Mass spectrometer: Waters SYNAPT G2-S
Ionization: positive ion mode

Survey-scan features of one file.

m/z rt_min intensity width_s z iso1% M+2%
454.245 14.61 9.2e2 5 - - -
435.203 14.61 1.2e3 13 - - -
181.159 14.61 6.7e2 6 - - -
449.788 14.62 1.2e3 27 - - -
109.101 14.62 5.9e2 7 - - -
437.217 14.62 9.0e2 7 - - -
186.185 14.63 1.0e3 10 - - -
221.117 14.64 1.0e3 9 - - -
231.251 14.65 6.5e2 6 - - -
169.086 14.65 9.7e2 4 - - -
425.147 14.65 6.1e2 2 - - -
158.154 14.66 9.4e2 5 - - -
309.206 14.66 6.5e2 5 - - -
823.317 14.69 9.4e2 6 1 83 -
265.179 14.69 6.7e2 7 - - -
452.868 14.70 9.4e2 5 - - -
434.880 14.70 9.1e2 4 - - -
318.921 14.70 8.1e2 5 - - -
198.185 14.71 1.1e3 4 - - -
320.918 14.71 1.1e3 5 - - -
208.170 14.71 8.1e2 5 - - -
209.190 14.71 7.4e2 11 - - -
288.289 14.73 1.0e3 5 - - -
295.227 14.73 6.6e2 11 - - -
616.461 14.75 9.0e2 5 - - -
359.241 14.76 1.2e3 6 - - -
481.814 14.77 7.0e2 6 - - -
375.219 14.77 6.7e2 2 - - -
213.241 14.79 7.3e2 4 - - -
279.095 14.80 6.3e2 5 - - -
183.175 14.81 6.9e2 3 - - -
307.093 14.82 1.2e3 4 1 16 -
556.274 14.84 7.2e2 7 1 56 -
241.216 14.85 1.0e3 8 - - -
744.451 14.85 7.7e2 4 1 61 -
331.187 14.85 1.1e3 3 - - -
165.055 14.85 7.5e2 4 - - -
285.334 14.85 6.4e2 21 - - -
219.175 14.87 1.1e3 7 - - -
203.106 14.87 9.6e2 7 - - -
493.280 14.87 8.1e2 4 - - -
576.340 14.87 6.7e2 8 - - -
238.144 14.89 1.2e3 8 - - -
299.162 14.89 9.9e2 6 - - -
291.195 14.89 6.6e2 6 - - -
121.101 14.92 1.2e3 5 - - -
185.116 14.92 9.2e2 7 - - -
225.110 14.92 7.1e2 7 - - -
118.087 14.92 6.6e2 14 - - -
249.183 14.95 1.2e3 8 - - -
489.206 14.95 1.1e3 4 - - -
186.185 14.95 7.6e2 6 - - -
467.222 14.95 6.5e2 10 - - -
219.138 14.96 1.1e3 6 - - -
288.289 14.96 1.1e3 4 - - -
360.358 14.98 6.9e2 9 - - -
674.500 15.00 9.9e2 4 1 44 -
229.194 15.00 6.7e2 5 - - -
632.456 15.00 6.1e2 4 - - -
183.175 15.02 6.0e2 6 - - -
481.816 15.02 7.7e2 16 - - -
383.251 15.02 7.5e2 4 - - -
357.273 15.03 6.4e2 4 - - -
240.271 15.03 6.2e2 16 - - -
351.258 15.08 6.3e2 5 - - -
251.162 15.10 8.7e2 2 - - -
367.244 15.10 7.7e2 9 - - -
351.254 15.11 8.0e2 12 - - -
200.201 15.11 9.3e2 4 - - -
236.166 15.11 7.1e2 4 - - -
133.065 15.11 8.9e2 4 - - -
177.127 15.11 8.6e2 5 - - -
77.039 15.17 1.0e3 8 - - -
306.278 15.17 8.2e2 8 - - -
155.047 15.20 1.1e3 5 - - -
302.289 15.20 6.7e2 9 - - -
199.169 15.22 1.2e3 5 - - -
106.087 15.22 1.1e3 3 - - -
211.109 15.22 9.9e2 5 - - -
285.334 15.22 9.2e2 15 - - -
203.144 15.22 7.4e2 5 - - -
690.575 15.26 6.8e2 12 - - -
317.116 15.26 5.9e2 3 - - -
732.544 15.26 1.1e3 1 - - -
255.231 15.26 9.4e2 7 - - -
150.113 15.26 7.7e2 53 - - -
283.079 15.28 8.9e2 6 - - -
253.216 15.28 1.0e3 6 - - -
62.060 15.32 1.2e3 3 - - -
441.295 15.32 9.5e2 23 - - -
219.175 15.32 6.6e2 10 - - -
349.296 15.35 6.7e2 5 - - -
177.164 15.35 6.0e2 5 - - -
255.174 15.38 1.3e3 7 - - -
297.045 15.38 8.0e2 8 - - -
281.050 15.38 6.7e2 10 - - -
284.292 15.41 6.0e2 10 - - -
516.240 15.45 1.2e3 8 1 40 -
353.229 15.45 9.0e2 6 - - -
454.372 15.45 7.2e2 4 - - -
